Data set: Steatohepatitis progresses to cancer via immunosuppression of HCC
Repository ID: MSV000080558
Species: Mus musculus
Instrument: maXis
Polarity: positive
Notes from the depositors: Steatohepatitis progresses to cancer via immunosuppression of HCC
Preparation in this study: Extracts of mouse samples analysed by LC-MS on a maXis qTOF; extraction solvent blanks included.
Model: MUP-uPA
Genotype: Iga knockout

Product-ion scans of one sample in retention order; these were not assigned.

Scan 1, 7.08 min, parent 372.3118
85.0261;45
109.1048;5
143.1042;4
144.0989;5
176.1022;5
196.1433;3
210.0286;3
212.1428;4
220.1704;4
242.1475;4
260.0365;3
288.0400;4
288.1809;4
299.3752;3
313.2365;5
329.1993;6
361.0794;4
372.3123;100

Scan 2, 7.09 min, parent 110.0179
87.0018;100
90.9447;16
98.0136;23
99.0086;53
100.0111;39
105.0112;31

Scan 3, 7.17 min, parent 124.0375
79.0512;4
80.0445;4
116.9583;4
117.9560;4
124.0378;100

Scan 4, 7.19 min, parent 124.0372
83.0564;8
84.9547;4
114.9674;3
124.0376;100

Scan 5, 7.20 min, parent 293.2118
118.9163;8
130.9991;8
179.1447;6
213.1677;6
217.0438;8
219.1188;4
221.9959;9
236.1331;8
248.0329;8
248.1253;10
260.0043;9
263.1685;16
265.1271;9
275.1234;12
276.1427;6
293.2095;100

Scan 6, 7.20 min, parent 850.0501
145.0742;14
193.0995;10
242.2050;10
287.9880;10
318.1031;12
355.9489;16
376.1598;13
437.1941;24
450.8965;11
484.0952;12
503.1300;10
636.7850;11
675.9886;30
722.3290;11
805.8897;12
807.9924;100
809.0019;25
829.3584;11

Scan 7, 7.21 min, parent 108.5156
77.9951;40
87.0026;100
99.9435;33

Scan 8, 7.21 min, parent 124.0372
99.9459;5
124.0371;100

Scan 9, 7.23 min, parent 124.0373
80.0457;7
84.9568;6
90.9473;6
96.0411;11
113.0428;10
113.9627;12
122.0243;10
124.0372;100

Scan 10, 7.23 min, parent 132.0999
86.0941;49
90.9020;10
90.9455;6
104.9651;4
112.0259;16
113.9611;12
114.0344;4
116.0681;4
120.9636;4
121.0287;4
132.1006;100

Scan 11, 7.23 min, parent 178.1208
116.9920;4
119.0451;29
130.9989;14
133.0186;11
149.0076;15
178.1219;100

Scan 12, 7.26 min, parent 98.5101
86.0003;41
87.0004;83
96.0077;100

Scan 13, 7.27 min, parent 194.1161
95.0488;10
107.0449;7
109.9555;9
116.9591;9
131.0018;13
131.0265;7
134.9970;10
135.0420;60
149.0112;23
169.9591;12
169.9890;9
171.9588;20
172.9783;12
182.0296;9
184.0137;12
184.9663;12
192.0154;12
194.1190;100

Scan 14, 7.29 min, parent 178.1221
98.9745;8
119.0507;6
149.0054;4
150.0123;7
167.0217;6
174.9936;10
178.1190;100

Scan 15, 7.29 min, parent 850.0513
423.1877;9
446.3128;7
466.0920;7
488.1840;7
494.1761;8
554.9609;8
561.4743;8
574.0623;11
651.4265;7
670.4445;9
675.9826;16
714.8919;8
807.9056;14
807.9943;100
809.0120;23
814.9810;7
846.7022;9
847.0966;9

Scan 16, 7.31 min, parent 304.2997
85.0996;6
91.0488;32
107.0837;6
133.9681;7
139.0031;7
176.9909;6
177.1469;5
192.1813;6
211.0681;7
212.2376;37
229.0985;5
247.0772;6
260.0928;5
285.1686;6
285.2456;14
286.9957;7
302.3068;9
304.3007;100

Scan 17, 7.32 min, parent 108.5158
77.9983;26
86.0047;34
87.0009;100
89.9070;24
96.0084;41

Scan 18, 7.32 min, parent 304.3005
91.0502;11
177.1694;5
194.1889;5
202.1346;6
211.2033;7
212.2359;20
213.2060;5
213.2384;5
249.0152;5
250.9661;7
278.9308;5
281.0537;5
283.9843;5
284.1249;7
284.2901;5
297.8537;8
302.2993;5
304.3019;100

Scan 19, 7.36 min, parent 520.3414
86.0887;8
104.1047;16
124.9970;8
150.0097;6
184.0708;73
268.9263;7
292.9802;7
339.2210;11
343.2159;6
361.8276;6
362.7487;7
386.9633;6
475.8053;6
498.4996;10
504.3629;6
508.8339;6
518.2568;7
520.3417;100

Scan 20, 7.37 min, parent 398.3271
85.0261;35
86.0300;7
119.0809;4
162.0989;4
171.0129;3
230.9493;3
237.2199;4
243.1372;4
255.2339;3
269.1709;4
271.1313;4
290.7509;4
331.0784;3
335.0851;3
337.2109;9
339.2675;3
355.1820;4
398.3292;100

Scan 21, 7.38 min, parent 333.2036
81.0671;8
84.0840;6
149.0182;7
175.0297;7
219.0977;7
237.0140;7
241.0810;8
259.0789;9
264.9639;7
270.8279;8
282.0153;6
294.1233;9
301.2582;10
313.1241;6
329.2086;7
331.2079;10
331.2570;8
333.2017;100

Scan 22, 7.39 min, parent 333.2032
84.0794;9
180.9820;10
205.0044;9
211.0567;7
225.1127;9
244.0717;11
251.8663;9
259.1329;9
261.9509;10
271.0822;11
279.1148;9
290.0670;10
293.1785;15
295.8955;11
304.0081;9
314.2752;8
331.1943;10
333.2042;100

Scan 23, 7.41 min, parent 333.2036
149.0655;9
151.9704;10
155.1121;8
189.0133;11
202.8756;9
203.0052;8
203.1147;11
221.0084;11
254.1271;11
272.8887;9
290.9100;10
293.0525;11
309.0410;9
313.2180;12
331.1499;13
331.1910;9
331.2501;8
333.2045;100

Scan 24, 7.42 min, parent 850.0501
104.1044;8
179.1800;9
339.2921;11
340.9434;13
397.1954;9
413.2452;10
431.0593;11
451.9554;11
521.1503;9
552.2444;10
557.6309;11
575.5602;9
620.1474;11
675.9625;11
676.0037;12
808.0009;100
809.0035;20
850.0380;22

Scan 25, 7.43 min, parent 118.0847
98.0166;5
98.9805;4
103.0029;6
118.0845;100

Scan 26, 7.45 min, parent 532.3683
123.0563;7
137.1348;7
173.0849;6
185.0371;7
195.0010;10
201.0725;25
207.0594;10
244.8844;7
248.0634;6
260.0876;7
333.0742;7
397.0935;13
401.1394;7
422.7357;8
441.2256;8
461.3354;9
529.8459;7
532.3715;100

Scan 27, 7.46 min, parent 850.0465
155.0815;9
212.0966;8
225.1863;11
225.9345;10
299.2555;8
319.9345;10
337.2044;9
395.7191;10
471.9583;15
506.4940;12
601.6866;9
655.9808;15
675.9771;16
767.4140;10
788.9857;11
807.9996;100
809.0045;23
848.5077;12

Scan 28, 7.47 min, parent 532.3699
81.0663;10
107.0859;11
161.0121;13
195.0024;14
201.0284;9
201.0645;19
243.0903;11
260.1167;12
327.1990;14
423.1747;14
470.2285;9
485.5558;11
489.2446;11
491.6941;9
499.3783;14
511.3598;9
529.3381;10
532.3671;100

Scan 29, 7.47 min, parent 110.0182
77.9953;17
87.0008;100
87.9965;27
93.0087;23
98.0098;19
99.0108;70

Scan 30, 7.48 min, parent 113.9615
90.9372;21
91.0001;22
100.9421;8
103.0062;10
113.9622;100

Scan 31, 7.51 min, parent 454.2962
119.0803;5
155.0125;5
192.9601;5
282.2488;7
282.2832;7
313.2769;100
314.2402;7
314.2758;18
324.9185;5
334.1672;6
337.0148;9
358.0422;6
409.1458;5
434.2926;8
436.2867;22
437.2809;12
452.4199;6
454.2920;72

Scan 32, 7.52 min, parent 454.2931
81.0638;4
131.0880;3
155.0116;4
155.0400;4
173.0193;8
216.0649;13
231.1441;4
239.2415;4
282.2781;9
283.2823;7
313.2766;96
314.2784;19
315.2787;8
361.8486;5
394.2389;4
435.1549;4
436.2855;23
454.2951;100

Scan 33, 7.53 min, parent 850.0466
88.0291;13
177.0748;12
177.9825;11
178.0325;11
194.0942;11
197.1198;37
227.9367;11
245.9375;16
319.9369;16
380.2498;12
431.9392;17
543.9641;12
590.7025;12
619.6310;16
635.9855;14
676.0009;12
808.0000;100
809.0007;36

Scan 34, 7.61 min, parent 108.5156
87.0021;33
96.0064;100
99.0089;37

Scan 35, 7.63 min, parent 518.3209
104.1050;24
105.1139;4
124.9985;5
146.9730;6
184.0725;5
283.0677;4
296.2502;4
313.2738;7
377.9808;4
408.9583;5
415.2150;5
459.2491;34
460.2538;14
497.1862;4
515.3192;16
515.8283;5
516.3397;12
518.3239;100

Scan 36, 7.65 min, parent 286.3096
97.0984;12
125.0675;11
151.0015;17
162.0949;11
172.9554;11
184.0780;14
205.0702;14
223.1299;29
254.9935;13
255.0422;10
258.0416;12
268.2777;23
268.3032;100
269.3021;13
277.1512;16
279.2265;17
280.0819;10
286.3058;74

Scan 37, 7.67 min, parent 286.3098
125.1333;10
175.0060;9
179.0222;9
182.9846;5
211.9633;11
212.1029;5
213.0028;13
234.1963;13
247.0815;6
263.0056;9
268.0423;18
268.2981;41
269.0635;17
269.3030;13
271.2300;15
276.8902;13
284.3105;11
286.3118;100

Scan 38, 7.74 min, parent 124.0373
80.0490;6
99.0150;6
100.0210;7
113.0039;7
114.0256;6
124.0382;100

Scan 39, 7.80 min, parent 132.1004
85.0253;7
86.0936;51
87.0239;5
90.9044;4
90.9438;4
104.0093;8
105.9426;3
108.9845;5
112.0254;6
113.9494;7
121.9633;11
122.0155;6
132.1011;100

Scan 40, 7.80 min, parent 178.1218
101.0931;8
110.9736;10
119.0473;12
131.0008;8
135.9217;8
149.0103;10
149.9509;5
152.9747;15
155.9701;12
159.0056;12
167.0203;14
178.1189;100

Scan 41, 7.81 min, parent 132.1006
86.0939;97
87.0957;4
98.9691;6
107.0209;5
113.9620;12
121.9626;6
132.0995;100

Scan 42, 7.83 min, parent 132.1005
86.0938;100
99.9880;8
100.0099;7
113.9520;7
121.9638;22
122.9724;8
123.9609;7
126.9667;6
132.1002;87

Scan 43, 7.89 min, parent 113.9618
90.9462;100
99.9474;15
100.0064;16
103.0073;17
111.0121;11
113.9630;49

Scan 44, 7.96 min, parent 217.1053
83.0841;13
121.0986;5
133.9239;14
137.0487;9
151.9363;11
157.0107;11
159.9704;6
167.0278;10
175.0001;6
177.0053;8
194.9569;5
194.9817;6
200.8726;4
201.0978;7
202.1387;7
211.0345;5
215.0389;4
217.1058;100

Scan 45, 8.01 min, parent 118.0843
105.5206;15
118.0859;100

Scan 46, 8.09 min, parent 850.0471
163.0591;12
215.0857;11
288.9340;11
291.0903;15
337.2105;10
360.7963;10
402.1934;10
451.9539;12
471.9510;12
659.8771;12
661.7515;10
675.9862;10
696.0101;14
807.9259;17
808.0009;100
809.0182;17
830.0335;12
850.0463;56

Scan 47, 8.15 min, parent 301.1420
101.0207;12
112.0271;22
135.0438;13
143.9708;11
177.1122;13
186.1594;16
207.9931;13
218.9328;13
221.0829;11
224.8223;10
224.9158;15
243.1167;11
277.1587;24
279.0691;10
281.2559;12
291.1696;14
299.2544;12
301.1397;100

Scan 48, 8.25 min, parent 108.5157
77.9930;34
87.0028;100
96.0049;50
99.9513;38

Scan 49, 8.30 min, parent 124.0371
121.0256;6
124.0382;100

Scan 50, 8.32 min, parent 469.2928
81.0651;18
85.0992;13
104.1067;11
130.0533;10
155.0101;88
173.0190;57
173.1136;10
229.0208;10
229.0485;56
339.2115;11
343.6859;9
351.1737;10
395.2516;18
412.2748;9
457.0786;9
466.7701;11
467.0991;9
469.2946;100

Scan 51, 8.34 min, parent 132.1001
86.0935;71
87.1050;7
113.9630;8
121.9643;9
132.1006;100

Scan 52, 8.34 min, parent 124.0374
78.0308;8
83.0597;7
84.9584;8
113.0185;12
113.9625;15
124.0387;100

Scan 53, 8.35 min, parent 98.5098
77.9977;23
87.0029;55
88.9989;20
90.9467;18
96.0075;100

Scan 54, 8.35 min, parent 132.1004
86.0927;100
87.0978;14
90.9428;6
98.9982;4
107.0236;10
110.9146;7
112.0290;9
113.9642;12
120.0121;13
121.9651;12
132.0991;88

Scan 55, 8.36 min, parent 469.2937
95.0829;12
98.9820;33
151.0605;14
155.0104;100
158.0948;16
173.0212;55
174.0219;12
221.2243;15
229.0468;60
282.0959;12
284.9165;16
327.1560;14
343.1481;18
343.2318;13
395.2578;20
406.0994;13
431.6957;15
469.2945;94

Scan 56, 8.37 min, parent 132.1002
84.0131;8
86.0941;100
88.0055;10
113.9447;16
113.9630;7
121.9659;9
122.0161;5
126.9210;4
132.0996;65

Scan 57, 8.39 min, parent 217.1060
83.0164;13
93.0714;13
109.0997;15
125.0311;10
133.9669;7
151.9325;17
153.0186;9
158.9237;10
167.0205;26
176.9482;14
190.0814;6
194.9859;14
199.0594;8
201.0186;10
204.9305;10
211.0120;12
212.9925;17
217.1044;100

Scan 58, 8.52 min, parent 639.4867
321.2114;24
339.2204;92
340.2260;15
341.2260;4
357.2317;100
358.2326;22
375.2433;39
376.2451;10
639.4875;99

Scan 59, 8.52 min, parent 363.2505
121.1051;5
129.0904;5
135.0763;4
137.0334;3
171.1360;7
188.0748;6
219.2085;6
244.1352;3
255.9607;4
284.2469;3
321.2349;5
323.2621;5
339.2194;13
357.2385;10
358.2311;4
361.1847;4
361.2376;4
363.2525;100

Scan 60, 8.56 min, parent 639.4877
321.2094;25
322.2104;3
339.2215;100
340.2240;22
341.2183;3
357.2310;96
358.2335;21
359.2416;3
375.2423;39
376.2469;10
639.4855;93
